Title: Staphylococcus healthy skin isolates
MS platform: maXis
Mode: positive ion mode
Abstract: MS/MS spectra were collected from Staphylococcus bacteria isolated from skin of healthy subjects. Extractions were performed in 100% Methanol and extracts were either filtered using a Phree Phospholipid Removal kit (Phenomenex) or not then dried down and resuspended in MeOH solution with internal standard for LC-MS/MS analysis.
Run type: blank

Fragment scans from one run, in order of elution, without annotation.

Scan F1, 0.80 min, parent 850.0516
main peaks (above 25% of base peak): 808.0059 850.0405. other peaks (below 25%): 809.0056 563.9742 675.9927 675.9658 810.0176 228.9073 543.9466 324.8747 256.9739 693.9782 245.9323 359.9447.

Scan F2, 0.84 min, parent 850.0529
main peaks (above 25% of base peak): 808.0030 808.9855. other peaks (below 25%): 675.9911 299.9216 809.9907 808.9379 563.9672 807.7984 543.9563 317.9329 232.9099 453.1861 494.9705 451.9536.

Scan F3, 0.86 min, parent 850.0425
main peaks (above 25% of base peak): 808.0001. other peaks (below 25%): 808.9971 543.9570 675.9542 676.0046 583.9655 411.9467 317.9514 431.9457 807.7605 247.9290 328.9541 541.9160 509.9445.

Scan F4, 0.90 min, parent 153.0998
main peaks (above 25% of base peak): 153.1000. other peaks (below 25%): 123.0937 131.9492.

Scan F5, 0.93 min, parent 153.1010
main peaks (above 25% of base peak): 153.0998. other peaks (below 25%): 107.0856 124.9844.

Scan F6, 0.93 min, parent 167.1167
main peaks (above 25% of base peak): 84.9603 139.1198 113.1121 162.0057 152.1068 150.0752 120.9775 120.0784.

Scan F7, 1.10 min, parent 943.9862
main peaks (above 25% of base peak): 943.9984. other peaks (below 25%): 220.9766 704.7573 751.8737 215.9754 537.8172 618.0534 676.6458 533.0201 903.0414 853.4855 163.1283 717.0051 775.7723.

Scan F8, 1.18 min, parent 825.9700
main peaks (above 25% of base peak): 825.9621. other peaks (below 25%): 693.9543 657.9801 172.9351 588.8832 266.8829 245.8946 244.9046 265.8965 447.8961 467.8981 823.0081 353.9615 355.9091.

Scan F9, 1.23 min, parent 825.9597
main peaks (above 25% of base peak): 245.8912 583.8929 619.0157 250.8846 543.0274 695.9848 678.0123. other peaks (below 25%): 553.9016 215.9650 634.9444 454.8708 250.9559 470.9166 321.9197.

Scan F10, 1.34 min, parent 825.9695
main peaks (above 25% of base peak): 825.9666. other peaks (below 25%): 358.8870 693.9540 812.9420 404.9937 195.0969 207.1042 583.9275 606.9153 469.9195 577.9811 555.9875 354.9203 247.8975.

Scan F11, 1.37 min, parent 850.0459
main peaks (above 25% of base peak): 808.0096 850.0470 675.9853. other peaks (below 25%): 809.0040 543.9619 451.9490 563.9900 655.9673 807.8938 359.9265 431.9438 695.9831 411.9341 236.9664.

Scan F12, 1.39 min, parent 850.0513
main peaks (above 25% of base peak): 807.9962 850.0449 809.0063. other peaks (below 25%): 675.9670 357.9487 563.9609 339.9355 436.8780 246.9233 635.9687 299.9281 676.9764 807.6858 807.8384.

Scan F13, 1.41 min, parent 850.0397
main peaks (above 25% of base peak): 807.9981 850.0505 808.9997. other peaks (below 25%): 675.9729 297.9423 809.9936 175.9849 234.9683 695.9837 439.9994 268.9273 431.9319 245.9394 563.9338.

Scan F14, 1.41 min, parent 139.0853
main peaks (above 25% of base peak): 139.0841. other peaks (below 25%): 121.0793 109.0513 122.0674 109.0799 122.8669.

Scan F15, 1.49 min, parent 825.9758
main peaks (above 25% of base peak): 825.9654. other peaks (below 25%): 404.1541 205.0891 252.9249 693.9418 822.0054 250.9174 310.9888 601.9460 823.0526 192.8419 582.8293 341.9363 553.9322.

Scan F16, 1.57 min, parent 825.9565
main peaks (above 25% of base peak): 825.9616. other peaks (below 25%): 822.0120 823.0140 263.9097 219.1087 423.0148 822.9949 811.9648 456.9605 415.1383 233.1181 211.1410 693.9919 126.0282.

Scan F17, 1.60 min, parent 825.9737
main peaks (above 25% of base peak): 236.9688 238.9433 758.5840 468.7060 695.8812 432.9083 227.9303 506.2514 337.9035 723.8829 581.9360 658.3022 677.9534 263.8968.

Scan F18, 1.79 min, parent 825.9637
main peaks (above 25% of base peak): 825.9694 237.1143 469.9255 229.9203 185.9488 399.9170. other peaks (below 25%): 746.9667 359.8892 693.9429 698.8878 157.0835 293.1968 642.4153 321.9139.

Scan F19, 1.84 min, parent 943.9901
main peaks (above 25% of base peak): 943.9857 535.9512. other peaks (below 25%): 197.9219 370.9795 424.3498 448.9548 356.9500 536.9180 901.9567 843.1300 778.3092 773.2943 308.3075.

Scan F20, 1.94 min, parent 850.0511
main peaks (above 25% of base peak): 808.0015. other peaks (below 25%): 850.0493 809.0104 675.9737 319.9293 431.9360 676.9402 471.9364 243.9290 411.9451 340.9235 515.9584 552.0362 810.0349.

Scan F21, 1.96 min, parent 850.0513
main peaks (above 25% of base peak): 808.0043 850.0530. other peaks (below 25%): 808.9888 675.9683 523.9540 357.9472 317.9422 543.9693 471.9648 809.9316 226.8091 227.9255 248.9070 248.9255.

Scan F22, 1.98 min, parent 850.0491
main peaks (above 25% of base peak): 808.0089 850.0508. other peaks (below 25%): 809.0002 675.9899 543.9478 299.9326 563.9619 695.9905 655.9737 469.9621 275.9052 197.1259 350.7940 287.9931.

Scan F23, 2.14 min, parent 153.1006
main peaks (above 25% of base peak): 153.0985. other peaks (below 25%): 123.0971 123.0813 97.0620.

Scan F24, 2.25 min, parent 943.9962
main peaks (above 25% of base peak): 488.0184 388.8186 562.5372 452.9556 181.0816 687.6968 365.0347 493.8761 844.5813 250.0859 499.8411 584.6649 514.4005 559.0502.

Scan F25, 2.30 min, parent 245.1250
main peaks (above 25% of base peak): 245.1288. other peaks (below 25%): 211.1340 120.0801 217.1159 198.1281 221.0586.

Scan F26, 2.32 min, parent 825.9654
main peaks (above 25% of base peak): 825.9656. other peaks (below 25%): 219.1192 469.9305 448.9113 674.0168 185.0811 254.9267 822.0529 369.0699 823.0153 485.0663 694.9446 233.1325 243.8854.

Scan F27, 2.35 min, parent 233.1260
main peaks (above 25% of base peak): 174.0944 125.9476 210.9604.

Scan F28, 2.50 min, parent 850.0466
main peaks (above 25% of base peak): 808.0092. other peaks (below 25%): 808.9930 675.9941 807.8633 339.9370 563.9669 349.9664 543.9674 696.0046 360.9314 409.0098 309.9727 359.9476 451.9534.

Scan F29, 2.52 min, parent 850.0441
main peaks (above 25% of base peak): 808.0032 850.0526. other peaks (below 25%): 808.9850 675.9790 807.9036 297.9239 583.9474 268.9281 228.9059 430.9587 563.9912 247.9366 289.9368 319.9154.

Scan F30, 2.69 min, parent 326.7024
main peaks (above 25% of base peak): 244.1284 185.1588 285.2761 197.1264. other peaks (below 25%): 86.0894 308.0735 303.2854 228.0260 131.1026 227.0998 310.1795 107.0893 214.1656 213.1276.

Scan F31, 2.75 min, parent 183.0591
main peaks (above 25% of base peak): 183.0589 159.9674 141.9600 164.1034. other peaks (below 25%): 177.9718 141.9475 160.9525 159.9478 118.9458 156.9630 97.9677 178.0881.

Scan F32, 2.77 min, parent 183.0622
main peaks (above 25% of base peak): 183.0605 159.9680. other peaks (below 25%): 147.0890 155.9746 141.9555 160.9546 158.9666 90.9460 148.9633 160.9783.

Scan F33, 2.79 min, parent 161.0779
main peaks (above 25% of base peak): 129.0537 101.0578. other peaks (below 25%): 114.0944 150.9567.

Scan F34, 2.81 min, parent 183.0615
main peaks (above 25% of base peak): 159.9668 183.0591 95.0854. other peaks (below 25%): 141.9364 159.9072 113.9422 115.9745 131.9755 159.9265 160.9723 127.0492.

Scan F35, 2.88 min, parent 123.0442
main peaks (above 25% of base peak): 123.0454. other peaks (below 25%): 106.0725 105.0688.

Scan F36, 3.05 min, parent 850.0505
main peaks (above 25% of base peak): 807.9887 850.0454. other peaks (below 25%): 808.9986 810.0082 563.9634 675.9854 693.9844 219.1066 655.9771 251.9941 225.9362 451.9572 601.1186 319.9408.

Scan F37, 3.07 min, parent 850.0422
main peaks (above 25% of base peak): 808.0052 850.0342. other peaks (below 25%): 675.9999 808.9950 635.9500 695.9911 319.9164 236.9668 563.9594 299.9260 235.9557 635.8815 332.7722 544.9726.

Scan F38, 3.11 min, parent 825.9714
main peaks (above 25% of base peak): 825.9611. other peaks (below 25%): 641.2191 431.4771 541.9245 287.9977 694.9420 823.0392 782.9839 254.9170 358.8906 167.1206 659.7664 598.8857 544.1729.

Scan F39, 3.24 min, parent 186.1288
main peaks (above 25% of base peak): 163.1109 186.1277 128.9457 181.1201 169.0893 146.9578 145.9479. other peaks (below 25%): 181.9374.

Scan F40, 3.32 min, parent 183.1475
main peaks (above 25% of base peak): 183.1457 159.9699 161.0944. other peaks (below 25%): 156.1360 180.0142 98.0908 115.0548 97.9710 123.0833 177.9630 179.0183 165.0103 158.9472 131.9760.

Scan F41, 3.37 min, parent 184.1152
main peaks (above 25% of base peak): 184.1141 161.0993 148.9752 157.1254 159.9624. other peaks (below 25%): 177.9807 157.1542 156.1418 86.0947 167.1022 141.9585 81.0663 95.0153 155.1502.

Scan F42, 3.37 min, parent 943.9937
main peaks (above 25% of base peak): 944.0009. other peaks (below 25%): 415.0557 306.8289 298.0582 877.4043 570.2025 298.0396 379.0105 373.9305 707.1108 694.7233 289.1335 633.5340 522.7262.

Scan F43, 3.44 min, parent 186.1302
main peaks (above 25% of base peak): 163.1123 186.1292 181.1113 145.1057 161.9679 127.1005 113.9639 162.9995. other peaks (below 25%): 181.1303.

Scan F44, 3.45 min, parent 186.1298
main peaks (above 25% of base peak): 186.1274 163.1134. other peaks (below 25%): 164.1217 161.9961 162.1011 179.9778 163.1857 84.9568.

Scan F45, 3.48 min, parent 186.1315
main peaks (above 25% of base peak): 163.1135 186.1289 181.1240 89.0421 168.0993 181.9523. other peaks (below 25%): 164.1119 165.1238 107.0480 131.9711 103.0381 149.1240.

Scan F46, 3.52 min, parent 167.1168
main peaks (above 25% of base peak): 167.1154. other peaks (below 25%): 137.1071 143.9942 84.9551 150.0877 105.0306 139.1239.

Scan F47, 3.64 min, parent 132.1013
main peaks (above 25% of base peak): 132.1037. other peaks (below 25%): 86.0993 115.9988.

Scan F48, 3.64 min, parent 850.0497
main peaks (above 25% of base peak): 807.9991 850.0618 809.0107 299.9279 807.9017 675.9723. other peaks (below 25%): 228.9145 359.9384 676.9602 317.9359 288.0020 331.9717 212.9096 215.9706.

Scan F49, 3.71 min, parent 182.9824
main peaks (above 25% of base peak): 159.9612 108.0912 81.9538 164.1237 139.1576.

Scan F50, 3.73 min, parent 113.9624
main peaks (above 25% of base peak): 90.9507.

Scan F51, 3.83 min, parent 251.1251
main peaks (above 25% of base peak): 251.1232. other peaks (below 25%): 226.0427 134.9731.

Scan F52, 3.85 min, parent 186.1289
main peaks (above 25% of base peak): 163.1119 186.1310 181.1178. other peaks (below 25%): 164.1165 145.0981 181.0934 169.1147 146.9616 95.0176 127.0976 181.9464 127.0231 163.9642 107.0493.

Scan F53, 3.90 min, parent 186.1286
main peaks (above 25% of base peak): 163.1135 186.1319 181.1251. other peaks (below 25%): 167.1392 153.0753 161.9784 127.0930 84.9596 112.0913 181.9573 144.1077 145.9319.

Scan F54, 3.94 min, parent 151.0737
main peaks (above 25% of base peak): 151.0726 107.0849. other peaks (below 25%): 146.0126.

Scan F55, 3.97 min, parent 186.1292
main peaks (above 25% of base peak): 163.1137 181.1222. other peaks (below 25%): 162.9030 182.1304 167.0809 127.0969 112.9507 118.0689 164.1185 145.0994 144.1599.

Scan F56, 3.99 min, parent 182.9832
main peaks (above 25% of base peak): 159.9676. other peaks (below 25%): 177.9786 155.1158 165.0884 147.9628 160.9624 124.0597 89.0597 131.9758 99.0401 124.9500 156.1384 149.9848 117.9567.

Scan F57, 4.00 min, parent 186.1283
main peaks (above 25% of base peak): 163.1130 186.1287 127.0889 181.1214. other peaks (below 25%): 167.1404 163.0697 165.1221 149.1226 157.1341 123.1090.

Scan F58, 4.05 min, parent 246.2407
main peaks (above 25% of base peak): 124.0885 228.1697 184.1110 123.1224.

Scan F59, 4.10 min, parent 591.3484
main peaks (above 25% of base peak): 278.1868. other peaks (below 25%): 279.1886 233.1325.

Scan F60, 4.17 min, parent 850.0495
main peaks (above 25% of base peak): 808.0021 850.0498. other peaks (below 25%): 809.0055 655.9806 675.9695 299.9268 299.8849 807.8466 321.9155 635.9592 359.9414 319.9257 675.9028 677.0142.
